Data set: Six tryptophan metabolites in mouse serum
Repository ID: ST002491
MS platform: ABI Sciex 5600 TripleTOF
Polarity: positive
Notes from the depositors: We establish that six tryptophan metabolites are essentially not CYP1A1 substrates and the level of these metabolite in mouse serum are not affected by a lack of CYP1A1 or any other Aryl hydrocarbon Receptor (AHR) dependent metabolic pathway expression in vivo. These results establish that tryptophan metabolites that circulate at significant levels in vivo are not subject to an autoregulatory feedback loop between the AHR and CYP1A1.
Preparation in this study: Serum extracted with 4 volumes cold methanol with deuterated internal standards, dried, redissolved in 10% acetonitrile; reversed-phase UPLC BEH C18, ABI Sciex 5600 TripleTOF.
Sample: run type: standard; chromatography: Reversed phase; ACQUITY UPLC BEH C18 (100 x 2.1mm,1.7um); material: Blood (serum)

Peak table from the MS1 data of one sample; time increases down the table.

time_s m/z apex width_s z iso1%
1005 752.5526 1.4e3 8 - -
1008 766.5680 7.3e3 132 - -
1008 443.3327 6.2e3 21 - -
1008 831.5681 4.1e3 98 - -
1008 827.5505 3.0e3 31 1 29
1008 860.6132 2.3e3 34 - -
1008 797.5873 2.2e3 41 - -
1008 422.3828 1.4e3 18 - -
1010 768.5851 2.2e4 145 - -
1010 776.5569 2.5e3 26 - -
1010 827.5759 2.2e3 13 - -
1010 438.3767 1.9e3 21 - -
1010 823.5940 1.8e3 34 1 83
1010 842.5577 1.4e3 18 - -
1010 833.6635 1.3e3 21 - -
1013 762.5880 1.8e4 360 - -
1013 812.6661 7.7e3 96 1 31
1013 790.6082 4.8e3 36 - -
1013 815.0550 2.8e3 28 1 54
1013 758.1706 1.6e3 10 - -
1013 817.5758 1.6e3 44 2 95
1013 788.5187 1.5e3 16 - -
1015 399.3070 4.1e3 23 1 24
1015 808.0299 2.6e3 36 - -
1015 785.0890 2.5e3 13 - -
1015 759.1615 2.3e3 21 - -
1015 444.3367 1.9e3 23 - -
1015 482.4049 1.8e3 23 - -
1015 479.3284 1.5e3 13 - -
1018 851.5695 2.5e3 16 - -
1018 813.5440 2.2e3 13 - -
1018 819.8652 1.9e3 18 - -
1018 801.5580 1.8e3 18 - -
1018 817.5630 1.6e3 21 2 97
1018 876.5693 1.4e3 26 - -
1018 394.3508 1.4e3 18 - -
1018 828.5723 1.4e3 21 - -
1021 761.5848 8.8e4 357 - -
1021 734.5666 3.8e4 194 - -
1021 256.2628 2.1e3 8 - -
1021 838.5617 1.9e3 23 - -
1021 816.5799 1.9e3 41 - -
1023 756.5486 3.6e3 73 1 61
1023 742.5691 3.4e3 101 - -
1023 794.5956 3.3e3 36 - -
1023 790.5771 2.1e3 13 - -
1023 796.7559 1.5e3 28 - -
1023 774.5395 1.3e3 65 - -
1026 800.5618 3.3e3 18 - -
1026 795.5699 2.7e3 78 - -
1026 839.5574 2.2e3 47 - -
1026 804.5567 1.5e3 41 - -
1028 769.5890 9.7e3 153 - -
1028 800.5815 2.2e3 41 - -
1028 397.3307 1.9e3 93 - -
1028 435.2608 1.4e3 31 - -
1031 796.5986 3.8e3 13 - -
1031 771.6037 3.2e3 26 - -
1031 817.0619 1.8e3 18 - -
1031 815.6050 1.7e3 10 - -
1031 770.5546 1.4e3 18 1 66
1033 735.5699 1.8e4 179 - -
1033 773.5854 1.5e4 168 - -
1033 786.6895 5.7e3 28 - -
1033 798.5979 5.4e3 280 - -
1033 720.5638 3.4e3 13 - -
1033 828.0542 2.5e3 10 - -
1033 793.7150 2.4e3 16 - -
1033 813.5509 2.2e3 49 2 108
1033 814.6757 1.5e3 36 - -
1033 721.5879 1.4e3 47 - -
1033 406.3362 1.4e3 98 - -
1033 877.5928 1.3e3 13 - -
1036 433.7622 3.4e3 246 - -
1036 742.5478 3.2e3 23 - -
1036 821.0826 2.7e3 13 - -
1036 838.5540 2.7e3 13 - -
1036 808.0163 2.6e3 23 - -
1036 791.5732 2.2e3 18 - -
1036 726.5310 1.7e3 23 - -
1036 801.5936 1.6e3 28 - -
1036 792.5465 1.3e3 18 - -
1039 812.6658 7.8e3 73 - -
1039 768.5511 6.1e3 47 - -
1039 770.5985 5.7e3 184 - -
1039 816.5640 2.4e3 41 - -
1039 802.5937 2.1e3 18 - -
1039 874.5641 1.4e3 23 - -
1039 833.6563 1.3e3 28 - -
1041 867.6461 2.6e3 44 - -
1041 737.5730 2.2e3 8 - -
1041 825.5579 1.9e3 80 - -
1041 785.1104 1.7e3 13 - -
1044 774.5902 5.8e3 161 - -
1044 785.6487 3.8e3 39 - -
1044 808.0690 3.0e3 13 - -
1044 757.5610 1.9e3 21 - -
1044 759.6289 1.9e3 52 - -
1044 627.5313 1.8e3 26 - -
1044 748.6011 1.7e3 47 - -
